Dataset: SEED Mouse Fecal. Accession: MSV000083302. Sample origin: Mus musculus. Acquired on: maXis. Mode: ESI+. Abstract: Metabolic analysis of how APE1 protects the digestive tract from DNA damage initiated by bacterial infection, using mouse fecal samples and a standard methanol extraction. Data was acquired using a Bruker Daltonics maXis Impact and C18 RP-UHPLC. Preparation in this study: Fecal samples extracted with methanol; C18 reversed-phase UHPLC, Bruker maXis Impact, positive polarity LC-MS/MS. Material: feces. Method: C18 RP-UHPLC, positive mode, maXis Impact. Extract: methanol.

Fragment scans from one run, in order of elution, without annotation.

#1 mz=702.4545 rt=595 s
<pre>
87.043  1.51%;
99.078  2.07%;
117.088  3.70%;
123.038  2.65%;
137.054  2.25%;
157.117  1.82%;
175.130  2.40%;
181.079  1.53%;
197.073  2.47%;
209.072  2.00%;
255.114  1.97%;
329.148  2.01%;
341.150  1.48%;
385.174  1.66%;
419.253  1.61%;
563.364  1.45%;
679.442  1.87%;
702.451  100.00%
</pre>

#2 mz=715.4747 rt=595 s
<pre>
99.078  31.05%;
117.088  100.00%;
123.039  35.13%;
133.083  45.43%;
157.118  39.40%;
175.128  52.44%;
255.113  32.28%;
389.240  33.98%;
447.280  49.00%;
454.269  31.01%;
505.320  40.06%;
512.311  34.03%;
679.442  35.28%;
711.785  51.76%;
712.118  57.57%;
712.449  53.52%;
713.458  35.13%;
713.963  37.50%
</pre>

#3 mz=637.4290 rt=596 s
<pre>
99.078  39.67%;
117.088  50.98%;
123.039  67.09%;
197.073  73.54%;
209.073  39.75%;
329.152  46.51%;
389.242  66.89%;
419.251  55.76%;
438.276  37.65%;
447.283  82.23%;
477.290  41.43%;
482.301  39.94%;
505.320  68.21%;
563.363  53.86%;
621.399  44.21%;
634.897  55.27%;
635.145  99.37%;
635.398  100.00%
</pre>

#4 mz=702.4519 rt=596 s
<pre>
99.078  1.43%;
115.072  1.88%;
117.088  2.87%;
123.038  2.04%;
133.082  1.99%;
137.053  1.29%;
175.128  2.80%;
181.079  1.42%;
197.074  1.80%;
255.115  1.42%;
329.149  1.44%;
389.239  1.39%;
403.238  1.25%;
447.284  1.68%;
505.320  1.58%;
563.360  1.64%;
621.396  1.32%;
702.449  100.00%
</pre>

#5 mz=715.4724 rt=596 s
<pre>
117.087  72.17%;
123.038  52.15%;
133.082  52.73%;
137.053  47.73%;
175.128  56.49%;
181.079  43.68%;
329.147  36.40%;
389.241  36.23%;
438.273  42.77%;
447.281  52.54%;
505.323  45.85%;
563.364  43.12%;
621.399  47.39%;
679.439  54.20%;
711.783  67.92%;
712.117  100.00%;
712.446  66.85%;
713.706  54.25%
</pre>

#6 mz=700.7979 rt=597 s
<pre>
99.077  36.74%;
115.072  37.55%;
117.088  100.00%;
157.117  34.55%;
175.127  59.08%;
233.166  42.29%;
255.112  37.65%;
389.238  38.99%;
447.279  38.67%;
461.277  37.06%;
490.297  33.03%;
505.321  37.30%;
563.357  45.39%;
621.396  39.84%;
679.444  31.86%;
697.447  49.10%;
697.770  42.33%;
698.459  32.01%
</pre>

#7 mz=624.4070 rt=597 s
<pre>
393.960  2.15%;
475.980  2.09%;
477.975  4.12%;
539.990  10.78%;
558.000  3.63%;
622.010  100.00%;
624.402  20.57%
</pre>

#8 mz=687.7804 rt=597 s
<pre>
87.042  1.39%;
115.072  1.70%;
117.088  3.90%;
123.037  2.65%;
157.118  2.18%;
175.128  2.70%;
181.079  2.00%;
197.073  1.80%;
211.088  1.40%;
233.167  1.61%;
255.113  1.64%;
329.147  2.30%;
389.238  1.84%;
447.280  2.62%;
563.363  1.79%;
685.416  1.72%;
685.549  3.11%;
687.774  100.00%
</pre>

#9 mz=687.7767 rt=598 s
<pre>
99.079  1.62%;
115.072  2.42%;
117.087  3.21%;
123.038  2.56%;
137.054  2.01%;
157.118  1.74%;
175.128  2.15%;
181.079  1.47%;
197.072  2.06%;
233.169  1.50%;
255.114  1.66%;
329.146  2.07%;
447.277  2.14%;
505.319  1.86%;
621.395  1.60%;
679.436  1.45%;
685.552  2.37%;
687.772  100.00%
</pre>

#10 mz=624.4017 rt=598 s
<pre>
393.960  2.01%;
455.972  2.24%;
475.979  2.34%;
477.976  4.38%;
539.988  11.09%;
557.998  4.04%;
622.008  100.00%;
624.400  26.29%
</pre>

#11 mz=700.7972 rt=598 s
<pre>
117.088  88.33%;
123.038  73.54%;
133.082  55.27%;
157.117  59.23%;
175.127  86.28%;
197.074  53.56%;
377.206  55.66%;
389.239  69.82%;
403.239  58.69%;
435.244  55.71%;
447.278  100.00%;
505.318  71.09%;
563.354  58.84%;
621.397  76.56%;
679.438  65.04%;
697.104  77.78%;
697.438  90.58%;
697.773  80.18%
</pre>

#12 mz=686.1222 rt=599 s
<pre>
115.071  64.45%;
117.087  99.71%;
123.038  94.92%;
133.082  52.44%;
137.053  54.74%;
157.117  54.44%;
175.127  81.93%;
181.079  63.77%;
197.073  51.42%;
255.113  55.91%;
329.148  58.35%;
389.239  65.62%;
447.277  73.14%;
505.317  53.91%;
563.355  52.73%;
682.422  61.33%;
682.670  79.00%;
682.918  100.00%
</pre>

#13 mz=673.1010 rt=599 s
<pre>
115.072  3.76%;
117.088  4.21%;
123.037  2.77%;
137.053  2.18%;
157.117  2.39%;
175.127  2.49%;
197.073  2.16%;
209.073  2.06%;
233.167  2.12%;
237.102  2.18%;
329.146  3.10%;
389.237  2.49%;
447.274  3.53%;
563.355  2.04%;
621.397  2.72%;
671.414  7.34%;
671.534  2.74%;
673.096  100.00%
</pre>

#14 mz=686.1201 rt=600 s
<pre>
115.072  59.47%;
117.087  93.16%;
157.117  71.04%;
175.127  79.69%;
181.078  68.41%;
329.147  64.40%;
389.237  78.86%;
409.253  66.06%;
447.278  100.00%;
497.305  56.74%;
505.315  57.81%;
563.357  56.30%;
621.399  62.55%;
679.434  55.71%;
682.422  60.06%;
682.670  74.41%;
682.760  84.08%;
682.918  65.28%
</pre>

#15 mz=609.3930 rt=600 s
<pre>
115.072  2.67%;
117.086  2.15%;
123.038  4.33%;
157.118  1.83%;
175.126  2.05%;
181.078  2.36%;
197.071  2.52%;
237.101  1.80%;
313.187  1.97%;
380.232  2.01%;
389.239  3.67%;
438.270  2.01%;
447.277  4.17%;
467.291  2.30%;
496.310  2.01%;
505.316  3.00%;
563.357  3.39%;
609.390  100.00%
</pre>

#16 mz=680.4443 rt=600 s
<pre>
117.088  100.00%;
123.038  67.92%;
175.126  49.37%;
233.166  39.45%;
389.236  49.37%;
391.218  49.12%;
409.249  40.84%;
410.240  42.70%;
438.272  51.42%;
439.263  70.26%;
447.277  74.80%;
467.291  47.56%;
468.282  68.31%;
505.318  52.25%;
549.302  44.85%;
563.358  44.90%;
621.396  47.56%;
661.417  54.69%
</pre>

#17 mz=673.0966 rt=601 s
<pre>
87.042  1.35%;
99.078  1.70%;
117.087  3.13%;
123.037  2.45%;
137.053  1.58%;
175.127  2.44%;
197.071  1.42%;
329.147  2.08%;
389.237  1.78%;
405.232  1.39%;
446.267  1.31%;
447.275  2.21%;
475.289  1.78%;
505.314  2.12%;
563.352  1.37%;
671.409  2.39%;
671.531  1.52%;
673.094  100.00%
</pre>

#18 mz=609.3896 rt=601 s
<pre>
117.087  2.84%;
123.038  2.76%;
175.127  2.04%;
181.077  1.63%;
193.076  1.20%;
197.074  1.29%;
233.167  1.35%;
331.199  1.30%;
380.234  1.73%;
389.237  2.99%;
409.251  2.99%;
438.271  1.73%;
447.278  3.55%;
467.292  1.51%;
496.310  1.34%;
505.317  3.13%;
563.353  3.14%;
609.388  100.00%
</pre>

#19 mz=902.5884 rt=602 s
<pre>
117.087  2.32%;
157.117  1.56%;
175.127  2.01%;
186.117  1.66%;
233.166  1.27%;
389.237  2.04%;
447.277  2.39%;
505.318  2.31%;
563.355  2.68%;
621.394  2.98%;
679.436  3.03%;
680.439  1.16%;
737.472  2.72%;
795.515  2.06%;
853.556  1.39%;
899.920  1.41%;
900.254  1.31%;
902.588  100.00%
</pre>

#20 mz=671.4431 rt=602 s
<pre>
99.076  42.31%;
115.071  49.80%;
117.087  77.35%;
123.038  47.26%;
157.116  43.42%;
175.126  100.00%;
197.072  55.84%;
329.146  61.57%;
389.236  84.77%;
405.232  45.05%;
446.268  76.76%;
447.278  88.97%;
504.309  58.61%;
505.317  88.67%;
521.309  46.02%;
563.356  66.67%;
621.395  52.52%;
637.385  56.68%
</pre>

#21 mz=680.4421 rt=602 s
<pre>
99.078  46.34%;
117.088  83.54%;
123.038  68.41%;
175.127  61.08%;
233.166  53.52%;
380.235  45.73%;
381.222  43.99%;
389.236  83.98%;
391.219  49.19%;
410.241  64.55%;
439.262  69.38%;
447.273  100.00%;
468.279  60.11%;
497.301  47.78%;
505.318  58.94%;
511.242  45.43%;
563.354  44.97%;
623.371  48.14%
</pre>

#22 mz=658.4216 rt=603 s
<pre>
87.042  2.00%;
108.082  2.56%;
117.087  4.55%;
123.037  4.48%;
157.116  2.14%;
175.126  2.05%;
181.078  2.18%;
197.070  3.02%;
209.069  1.84%;
237.100  1.87%;
329.143  2.98%;
389.235  2.66%;
419.247  1.88%;
447.274  3.59%;
505.313  2.64%;
563.353  2.51%;
621.397  2.07%;
658.417  100.00%
</pre>

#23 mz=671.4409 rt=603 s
<pre>
117.087  100.00%;
123.037  49.00%;
175.127  71.04%;
181.076  57.18%;
329.144  52.73%;
351.211  45.26%;
380.233  46.12%;
388.227  44.19%;
389.236  55.22%;
405.230  58.25%;
417.247  44.51%;
447.275  86.23%;
467.287  40.06%;
475.287  44.12%;
505.316  69.78%;
533.323  45.65%;
563.357  50.68%;
621.395  53.56%
</pre>

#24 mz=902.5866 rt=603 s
<pre>
117.087  2.10%;
175.127  1.71%;
186.117  1.27%;
389.236  2.06%;
447.276  2.55%;
505.314  2.32%;
563.353  2.71%;
621.393  2.67%;
679.432  2.52%;
737.476  2.45%;
795.511  1.65%;
844.195  1.40%;
853.551  1.63%;
899.582  1.64%;
899.917  1.93%;
900.254  1.25%;
900.594  1.56%;
902.586  100.00%
</pre>

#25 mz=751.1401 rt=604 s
<pre>
115.071  1.28%;
117.087  1.97%;
123.037  1.43%;
133.081  1.46%;
157.115  1.49%;
175.127  2.22%;
177.105  1.54%;
181.076  1.16%;
197.071  1.10%;
233.166  1.60%;
389.227  0.94%;
417.246  0.94%;
447.269  1.39%;
505.306  1.13%;
563.347  1.05%;
621.395  1.03%;
651.402  1.01%;
751.138  100.00%
</pre>

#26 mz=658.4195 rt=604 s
<pre>
117.087  1.96%;
123.037  2.80%;
137.051  1.44%;
157.116  1.39%;
175.126  1.64%;
329.145  1.68%;
389.237  1.87%;
395.233  1.87%;
419.245  1.79%;
424.255  1.57%;
447.276  2.63%;
453.275  1.58%;
505.313  1.94%;
563.353  1.82%;
593.362  1.66%;
621.393  1.55%;
651.405  1.91%;
658.417  100.00%
</pre>

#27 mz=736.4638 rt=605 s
<pre>
87.041  1.14%;
89.057  1.31%;
99.077  1.47%;
115.071  1.23%;
117.087  1.89%;
123.036  1.04%;
133.081  1.80%;
157.115  1.33%;
175.127  2.22%;
233.168  0.97%;
347.191  0.96%;
395.235  0.90%;
432.254  0.96%;
433.257  0.88%;
447.275  1.03%;
621.391  0.88%;
679.433  0.94%;
736.462  100.00%
</pre>

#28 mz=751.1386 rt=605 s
<pre>
89.056  1.42%;
99.076  1.47%;
115.072  1.04%;
117.086  2.37%;
123.037  1.32%;
133.081  1.22%;
175.127  2.15%;
177.107  1.09%;
255.110  1.28%;
349.170  1.10%;
389.235  1.57%;
447.265  2.10%;
505.307  2.09%;
563.345  1.52%;
621.389  1.19%;
679.432  1.85%;
737.469  1.26%;
751.137  100.00%
</pre>

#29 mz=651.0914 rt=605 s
<pre>
117.086  77.30%;
123.037  57.66%;
175.127  69.86%;
329.143  38.59%;
389.237  84.62%;
395.236  67.66%;
409.251  55.07%;
419.247  66.82%;
424.253  79.72%;
438.271  43.30%;
447.275  58.99%;
453.274  64.56%;
467.290  40.85%;
477.282  53.01%;
482.294  69.13%;
505.318  45.07%;
563.354  44.56%;
649.398  100.00%
</pre>

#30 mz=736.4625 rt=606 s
<pre>
99.076  1.44%;
117.086  2.92%;
133.080  1.62%;
175.127  2.10%;
197.069  1.12%;
233.165  1.13%;
389.233  1.50%;
409.248  1.31%;
425.243  1.11%;
432.252  1.04%;
438.267  1.05%;
447.273  1.47%;
483.285  1.36%;
505.312  1.12%;
541.321  1.13%;
563.351  1.13%;
679.429  1.42%;
736.461  100.00%
</pre>

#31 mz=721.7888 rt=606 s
<pre>
99.076  1.36%;
115.071  1.81%;
117.086  2.69%;
123.037  1.37%;
133.080  1.62%;
137.052  1.28%;
157.117  1.34%;
175.124  1.47%;
255.111  1.18%;
405.228  1.28%;
447.275  1.17%;
453.275  1.16%;
505.315  1.10%;
718.937  1.52%;
719.185  2.91%;
719.436  2.49%;
719.691  1.17%;
721.786  100.00%
</pre>

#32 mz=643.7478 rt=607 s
<pre>
117.086  2.94%;
123.036  3.46%;
137.052  2.66%;
175.124  1.98%;
181.076  2.83%;
197.071  2.02%;
233.164  2.10%;
255.109  2.36%;
329.144  3.87%;
389.232  2.83%;
431.260  2.53%;
438.269  2.59%;
447.275  2.57%;
491.298  2.01%;
505.314  3.00%;
563.355  2.66%;
621.392  2.46%;
643.740  100.00%
</pre>

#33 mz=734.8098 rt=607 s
<pre>
99.077  55.62%;
115.071  47.71%;
117.086  80.91%;
137.051  53.08%;
175.126  92.53%;
367.204  48.49%;
389.235  58.50%;
438.270  43.75%;
447.275  71.83%;
483.287  55.42%;
505.315  66.36%;
512.305  42.11%;
570.341  43.38%;
621.391  69.14%;
679.428  63.96%;
731.116  84.57%;
731.452  100.00%;
731.783  73.34%
</pre>

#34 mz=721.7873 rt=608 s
<pre>
89.056  1.01%;
115.072  1.07%;
117.086  2.48%;
123.037  1.30%;
133.080  1.58%;
157.116  1.36%;
175.125  1.67%;
233.165  0.98%;
389.235  1.45%;
403.231  1.06%;
447.273  1.03%;
461.268  1.01%;
505.312  1.36%;
563.352  1.37%;
679.428  1.41%;
718.932  1.09%;
719.435  1.22%;
721.785  100.00%
</pre>

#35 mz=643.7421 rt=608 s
<pre>
115.070  1.56%;
117.086  1.78%;
123.036  2.46%;
175.126  2.79%;
181.075  2.03%;
197.070  2.17%;
255.110  1.80%;
329.143  2.59%;
389.233  2.73%;
433.260  1.85%;
447.272  2.05%;
460.279  1.72%;
489.299  1.55%;
491.297  1.76%;
505.312  2.48%;
563.352  1.57%;
621.388  1.80%;
643.739  100.00%
</pre>

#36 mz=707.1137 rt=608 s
<pre>
89.056  1.13%;
99.077  1.54%;
115.071  2.10%;
117.085  2.88%;
123.037  2.28%;
157.115  1.55%;
175.125  2.44%;
181.076  1.21%;
197.070  1.22%;
233.164  1.29%;
329.143  1.45%;
389.236  1.22%;
409.250  1.20%;
447.272  1.31%;
468.275  1.10%;
505.318  1.53%;
621.388  1.39%;
707.110  100.00%
</pre>

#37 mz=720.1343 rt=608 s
<pre>
99.077  53.61%;
115.070  56.64%;
117.087  80.96%;
157.116  51.81%;
175.126  81.98%;
233.166  56.05%;
389.235  100.00%;
409.245  55.37%;
432.250  54.93%;
438.269  57.71%;
447.272  74.61%;
461.269  64.40%;
490.290  58.15%;
563.351  60.16%;
621.388  89.55%;
679.429  60.79%;
716.443  81.15%;
716.776  83.98%
</pre>

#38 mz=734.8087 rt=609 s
<pre>
99.076  48.88%;
117.086  86.43%;
123.036  52.78%;
157.114  47.51%;
175.127  83.30%;
363.182  44.82%;
389.234  81.40%;
409.246  54.88%;
447.272  79.20%;
483.283  51.27%;
505.313  69.68%;
512.299  48.32%;
563.349  56.01%;
621.395  56.74%;
679.434  54.54%;
731.118  100.00%;
731.453  78.22%;
731.782  58.11%
</pre>

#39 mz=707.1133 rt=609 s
<pre>
115.071  1.25%;
117.086  2.54%;
123.037  1.22%;
157.116  1.28%;
175.126  2.08%;
380.233  1.09%;
391.211  1.08%;
409.247  1.18%;
410.237  1.25%;
439.261  1.09%;
447.273  1.79%;
467.287  1.12%;
468.279  1.38%;
505.312  1.45%;
563.351  1.10%;
621.391  1.17%;
679.431  1.50%;
707.112  100.00%
</pre>

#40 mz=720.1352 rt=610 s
<pre>
117.086  100.00%;
157.116  50.39%;
175.126  66.11%;
177.107  41.58%;
233.163  42.46%;
389.233  43.95%;
403.232  40.87%;
432.252  39.38%;
447.271  71.78%;
461.268  41.26%;
490.292  55.91%;
505.311  52.20%;
563.353  55.47%;
621.391  46.22%;
679.433  86.13%;
716.440  53.52%;
716.777  82.18%;
717.108  61.57%
</pre>

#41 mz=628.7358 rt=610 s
<pre>
117.086  3.58%;
123.037  5.06%;
137.051  2.12%;
175.127  2.23%;
181.076  2.16%;
195.091  2.05%;
197.070  2.85%;
255.111  2.03%;
313.185  1.94%;
329.145  2.39%;
380.230  2.13%;
389.236  3.66%;
438.267  2.13%;
447.272  4.94%;
505.313  4.22%;
563.353  2.95%;
621.393  3.70%;
628.731  100.00%
</pre>

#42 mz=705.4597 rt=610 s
<pre>
117.087  100.00%;
123.036  51.27%;
175.125  71.44%;
329.140  61.28%;
381.221  56.15%;
409.248  45.65%;
438.270  50.88%;
439.257  51.37%;
447.272  82.52%;
497.296  51.51%;
505.308  48.12%;
621.390  58.79%;
679.433  65.62%;
701.766  48.66%;
702.098  55.52%;
702.444  76.61%;
702.698  65.43%;
702.945  67.68%
</pre>

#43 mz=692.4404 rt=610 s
<pre>
99.077  2.19%;
117.086  3.00%;
123.037  1.94%;
157.116  1.48%;
175.125  2.82%;
181.077  1.60%;
197.072  1.60%;
255.110  2.20%;
329.143  2.24%;
389.232  1.75%;
405.227  1.67%;
409.248  1.64%;
446.264  1.72%;
447.272  1.92%;
504.306  1.60%;
505.314  1.61%;
679.429  2.09%;
692.435  100.00%
</pre>

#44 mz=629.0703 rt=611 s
<pre>
99.077  1.68%;
117.086  2.95%;
175.127  2.37%;
181.076  1.84%;
329.144  1.73%;
331.198  1.63%;
380.229  1.79%;
389.237  3.01%;
409.252  2.10%;
438.271  1.54%;
447.277  4.52%;
467.289  2.06%;
496.310  1.74%;
505.314  2.54%;
563.356  3.00%;
621.394  2.77%;
627.506  2.73%;
629.068  100.00%
</pre>

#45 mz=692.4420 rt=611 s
<pre>
115.071  1.79%;
117.087  2.43%;
123.037  1.49%;
133.081  1.32%;
157.116  1.30%;
175.126  2.02%;
329.146  1.41%;
388.230  1.37%;
405.231  1.42%;
409.248  1.34%;
447.275  2.53%;
475.289  1.65%;
504.307  1.28%;
505.312  1.60%;
563.351  1.84%;
621.396  1.50%;
679.436  1.31%;
692.439  100.00%
</pre>

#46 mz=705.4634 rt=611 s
<pre>
117.087  100.00%;
175.126  64.60%;
329.144  62.50%;
389.236  60.69%;
410.242  57.86%;
439.260  59.42%;
447.274  81.79%;
468.281  64.55%;
497.299  65.58%;
505.317  99.51%;
563.356  70.61%;
621.391  67.87%;
679.435  71.53%;
701.768  51.90%;
702.107  82.32%;
702.441  84.18%;
702.695  67.24%;
702.947  71.53%
</pre>

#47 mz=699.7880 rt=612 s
<pre>
117.086  100.00%;
123.037  79.64%;
137.052  61.13%;
175.127  77.29%;
381.219  67.82%;
389.235  78.52%;
409.251  55.08%;
410.239  66.75%;
438.270  79.39%;
439.257  75.39%;
447.276  75.78%;
468.282  75.49%;
497.301  60.89%;
505.314  75.73%;
555.337  57.62%;
679.431  51.95%;
697.176  69.73%;
697.429  78.22%
</pre>

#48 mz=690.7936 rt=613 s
<pre>
99.078  67.77%;
117.088  100.00%;
123.038  61.67%;
175.128  81.15%;
329.148  61.04%;
388.232  58.50%;
389.239  76.76%;
405.231  53.27%;
409.255  67.24%;
446.269  59.28%;
447.279  95.46%;
475.287  56.40%;
504.311  50.73%;
505.319  76.66%;
521.313  50.73%;
563.359  70.70%;
621.398  58.89%;
679.440  78.22%
</pre>

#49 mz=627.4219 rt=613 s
<pre>
117.088  39.43%;
123.038  47.46%;
175.128  42.07%;
329.149  34.74%;
331.200  34.11%;
371.229  34.01%;
380.234  42.75%;
389.239  70.26%;
409.252  40.53%;
438.273  51.56%;
438.776  36.50%;
447.278  100.00%;
467.292  65.38%;
505.317  59.03%;
563.358  62.79%;
621.400  84.52%;
622.405  34.79%;
624.016  57.52%
</pre>

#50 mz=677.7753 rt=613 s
<pre>
117.088  4.16%;
123.038  1.98%;
175.128  2.70%;
233.166  2.04%;
255.113  1.88%;
329.146  2.13%;
389.242  2.59%;
395.236  1.82%;
438.277  1.91%;
447.281  3.40%;
505.319  2.05%;
621.404  1.84%;
674.920  4.55%;
675.170  6.43%;
675.422  6.82%;
675.671  3.64%;
675.921  2.32%;
677.770  100.00%
</pre>

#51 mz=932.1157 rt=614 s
<pre>
117.087  1.47%;
175.128  1.71%;
186.119  1.63%;
389.239  1.53%;
447.280  2.62%;
505.319  2.25%;
563.358  2.77%;
621.398  2.85%;
679.440  3.13%;
680.447  1.35%;
737.479  2.85%;
795.519  2.52%;
853.557  1.94%;
877.887  1.40%;
911.601  1.36%;
929.277  1.44%;
929.611  1.42%;
932.116  100.00%
</pre>

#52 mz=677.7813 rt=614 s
<pre>
117.089  3.26%;
361.215  1.59%;
389.244  2.24%;
395.245  1.63%;
419.252  2.22%;
438.279  1.67%;
447.285  3.07%;
453.285  1.82%;
482.304  1.78%;
505.324  2.31%;
563.365  1.95%;
621.406  1.52%;
651.414  1.65%;
674.927  3.60%;
675.177  4.24%;
675.431  4.13%;
675.682  1.76%;
677.778  100.00%
</pre>

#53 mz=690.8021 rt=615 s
<pre>
117.089  68.12%;
123.040  57.32%;
175.131  60.84%;
329.150  77.64%;
359.215  53.71%;
380.239  55.66%;
389.245  85.79%;
417.257  52.69%;
438.280  59.08%;
447.283  75.00%;
463.280  55.03%;
467.300  52.29%;
475.294  58.06%;
504.316  54.00%;
505.324  100.00%;
563.366  71.14%;
621.407  71.44%;
679.445  68.85%
</pre>

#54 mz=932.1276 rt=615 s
<pre>
117.089  1.84%;
175.130  1.30%;
389.243  1.49%;
447.285  2.15%;
505.324  2.14%;
563.370  2.32%;
621.405  2.02%;
622.411  1.14%;
679.448  2.51%;
680.451  1.36%;
737.487  3.04%;
795.526  2.07%;
853.572  1.86%;
877.900  1.80%;
929.290  2.04%;
929.630  2.10%;
930.621  1.19%;
932.127  100.00%
</pre>

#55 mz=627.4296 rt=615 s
<pre>
123.040  99.07%;
137.054  45.36%;
175.128  43.43%;
195.097  53.71%;
197.075  54.05%;
209.076  49.98%;
237.104  55.62%;
255.116  46.17%;
329.151  71.44%;
380.237  46.80%;
389.243  73.44%;
409.261  51.81%;
438.281  61.96%;
447.283  100.00%;
505.325  74.66%;
563.363  60.01%;
621.408  72.17%;
624.022  71.63%
</pre>

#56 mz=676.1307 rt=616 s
<pre>
115.074  57.18%;
117.091  65.87%;
123.041  69.14%;
175.131  58.69%;
329.154  70.70%;
389.247  85.79%;
395.247  57.37%;
409.259  71.39%;
419.256  81.74%;
424.269  72.46%;
447.287  100.00%;
453.288  61.91%;
477.297  59.33%;
482.307  65.53%;
505.329  79.25%;
511.328  61.18%;
563.372  67.58%;
621.409  87.89%
</pre>

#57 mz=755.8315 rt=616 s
<pre>
99.080  1.55%;
115.073  1.41%;
117.090  2.33%;
123.040  1.24%;
133.084  1.30%;
137.056  1.00%;
157.121  0.96%;
175.132  1.46%;
177.110  0.89%;
181.081  1.08%;
197.077  0.84%;
389.245  0.88%;
403.243  0.91%;
483.299  1.07%;
512.317  1.00%;
563.371  1.02%;
621.407  0.90%;
755.830  100.00%
</pre>

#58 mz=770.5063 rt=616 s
<pre>
99.079  1.02%;
117.090  2.17%;
123.040  1.76%;
133.085  1.46%;
157.120  1.14%;
175.130  1.50%;
193.082  1.13%;
197.075  1.33%;
237.108  1.03%;
389.228  1.25%;
447.280  1.87%;
476.294  1.34%;
505.319  1.74%;
563.358  1.95%;
621.402  1.54%;
679.451  1.25%;
755.474  1.06%;
770.505  100.00%
</pre>

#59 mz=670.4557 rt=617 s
<pre>
117.090  100.00%;
123.040  77.34%;
137.056  51.86%;
175.131  68.07%;
181.080  50.05%;
361.216  55.13%;
389.247  62.89%;
395.248  50.10%;
409.261  65.67%;
419.257  67.53%;
424.266  70.90%;
438.281  74.90%;
447.289  68.55%;
453.287  93.46%;
467.302  56.25%;
482.307  91.65%;
505.328  47.56%;
511.327  62.30%
</pre>

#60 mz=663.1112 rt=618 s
<pre>
117.090  3.14%;
123.040  2.28%;
137.056  1.63%;
175.132  1.72%;
209.075  1.64%;
255.116  1.76%;
329.155  1.82%;
375.229  1.71%;
389.249  2.37%;
402.254  2.52%;
431.273  1.81%;
433.273  1.70%;
447.286  2.58%;
505.326  1.74%;
563.371  1.64%;
607.396  1.88%;
621.407  1.60%;
663.107  100.00%
</pre>

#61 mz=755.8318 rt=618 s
<pre>
99.080  1.44%;
117.090  1.86%;
123.041  1.26%;
133.085  1.12%;
175.131  1.31%;
233.173  1.07%;
380.241  1.03%;
389.249  1.24%;
425.260  1.22%;
447.287  1.83%;
454.281  1.29%;
467.302  1.13%;
483.299  1.20%;
563.370  1.08%;
679.452  1.15%;
711.442  1.01%;
737.494  1.50%;
755.831  100.00%
</pre>

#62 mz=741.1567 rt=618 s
<pre>
99.080  1.32%;
115.074  1.29%;
117.090  2.50%;
133.085  1.16%;
137.056  1.17%;
157.119  1.20%;
175.131  1.69%;
233.173  1.33%;
389.245  1.06%;
447.286  1.25%;
490.303  1.14%;
504.319  1.10%;
519.325  1.03%;
737.488  1.07%;
738.990  1.70%;
739.240  2.68%;
739.491  2.67%;
741.156  100.00%
</pre>

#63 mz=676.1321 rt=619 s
<pre>
117.090  80.57%;
123.040  77.88%;
137.056  67.09%;
175.131  58.74%;
389.246  82.81%;
395.246  62.35%;
409.261  62.99%;
419.259  73.05%;
424.267  69.14%;
438.281  62.55%;
447.286  82.08%;
453.287  89.60%;
477.298  59.96%;
482.310  77.69%;
505.328  100.00%;
563.366  69.78%;
621.415  79.93%;
673.569  63.28%
</pre>

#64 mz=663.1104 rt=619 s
<pre>
117.090  1.74%;
123.041  1.38%;
175.132  1.45%;
181.084  1.22%;
389.248  1.78%;
402.256  1.49%;
409.262  1.34%;
431.275  1.39%;
433.276  1.67%;
447.287  2.20%;
460.297  1.19%;
489.319  1.22%;
491.316  1.42%;
505.327  1.59%;
563.371  1.94%;
607.395  1.45%;
621.411  2.29%;
663.109  100.00%
</pre>

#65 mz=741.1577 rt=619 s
<pre>
87.044  1.09%;
117.090  1.95%;
157.120  1.08%;
175.131  1.77%;
432.265  1.18%;
438.283  1.33%;
447.287  1.30%;
461.287  1.05%;
490.307  1.39%;
505.329  1.17%;
519.327  1.38%;
577.366  1.06%;
679.455  1.50%;
737.497  1.36%;
738.992  1.42%;
739.242  2.33%;
739.490  3.12%;
741.157  100.00%
</pre>

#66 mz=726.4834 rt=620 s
<pre>
99.080  1.31%;
115.074  1.17%;
117.090  2.17%;
123.041  1.81%;
175.131  1.75%;
197.077  1.36%;
233.175  1.38%;
389.249  1.12%;
424.269  1.22%;
439.274  1.35%;
447.288  1.48%;
497.318  1.33%;
505.329  1.59%;
563.370  1.29%;
679.453  1.13%;
722.963  1.24%;
723.467  1.71%;
726.481  100.00%
</pre>

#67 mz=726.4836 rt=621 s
<pre>
117.091  1.94%;
123.040  1.81%;
157.121  1.32%;
175.131  1.68%;
197.077  1.04%;
233.172  1.20%;
438.283  1.08%;
439.273  1.40%;
447.289  1.52%;
467.302  1.00%;
468.294  1.53%;
505.330  1.35%;
563.372  1.04%;
621.409  1.41%;
679.455  1.12%;
723.215  1.10%;
723.475  1.26%;
726.482  100.00%
</pre>

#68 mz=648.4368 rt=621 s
<pre>
117.090  2.06%;
123.040  1.85%;
137.056  1.37%;
175.132  1.31%;
233.171  1.39%;
313.195  1.38%;
329.153  2.49%;
371.237  1.65%;
380.243  2.13%;
389.249  3.01%;
409.263  2.61%;
438.283  2.76%;
447.288  3.68%;
467.303  2.58%;
505.328  2.39%;
563.371  2.87%;
621.413  2.85%;
648.434  100.00%
</pre>

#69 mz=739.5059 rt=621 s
<pre>
117.090  85.86%;
123.041  62.29%;
175.132  65.86%;
389.246  69.29%;
438.283  59.66%;
447.289  100.00%;
461.288  62.14%;
490.308  82.78%;
505.328  77.59%;
519.327  69.36%;
548.349  58.72%;
577.367  60.04%;
621.409  77.44%;
679.456  80.00%;
735.812  66.54%;
736.145  84.14%;
736.480  76.50%;
737.488  99.47%
</pre>

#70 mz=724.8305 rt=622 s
<pre>
117.090  100.00%;
123.041  79.00%;
157.120  61.82%;
175.132  85.64%;
410.253  81.84%;
438.283  62.16%;
439.274  96.92%;
447.286  89.79%;
468.297  70.85%;
497.315  83.30%;
505.331  62.30%;
563.373  77.88%;
621.412  64.11%;
679.457  66.65%;
721.474  62.21%;
721.806  78.71%;
722.467  59.33%;
722.710  69.68%
</pre>

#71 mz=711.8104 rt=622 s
<pre>
115.074  1.22%;
117.091  2.51%;
123.041  1.82%;
137.057  1.30%;
157.120  1.25%;
175.131  1.78%;
181.082  1.12%;
329.153  1.13%;
389.247  1.38%;
405.238  1.17%;
446.282  1.31%;
447.287  1.48%;
467.305  1.43%;
475.306  1.35%;
505.326  1.35%;
621.410  1.36%;
679.459  1.33%;
711.807  100.00%
</pre>

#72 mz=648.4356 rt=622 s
<pre>
117.091  2.01%;
329.155  1.42%;
380.240  1.78%;
389.249  2.62%;
409.264  2.44%;
409.765  1.33%;
438.283  2.46%;
438.786  1.51%;
447.289  3.93%;
448.291  1.17%;
467.304  2.16%;
467.806  1.31%;
496.326  2.00%;
505.333  3.16%;
563.369  2.57%;
621.412  2.86%;
622.419  1.18%;
648.434  100.00%
</pre>

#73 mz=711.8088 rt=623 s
<pre>
117.090  1.89%;
123.041  1.33%;
233.173  1.29%;
329.154  1.17%;
388.239  1.17%;
389.247  1.37%;
405.243  1.25%;
409.263  1.20%;
417.261  1.36%;
446.280  1.39%;
447.290  1.85%;
504.327  1.31%;
505.333  1.27%;
563.371  1.21%;
637.406  1.16%;
679.456  1.47%;
695.451  1.20%;
711.807  100.00%
</pre>

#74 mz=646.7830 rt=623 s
<pre>
117.090  39.84%;
123.040  31.81%;
175.132  47.53%;
313.196  32.81%;
329.155  42.38%;
331.205  29.44%;
351.223  37.08%;
380.242  49.93%;
389.248  60.55%;
409.264  52.69%;
438.283  61.33%;
438.784  38.31%;
447.290  100.00%;
467.304  63.53%;
496.323  38.92%;
505.329  65.87%;
563.370  53.52%;
621.411  71.24%
</pre>
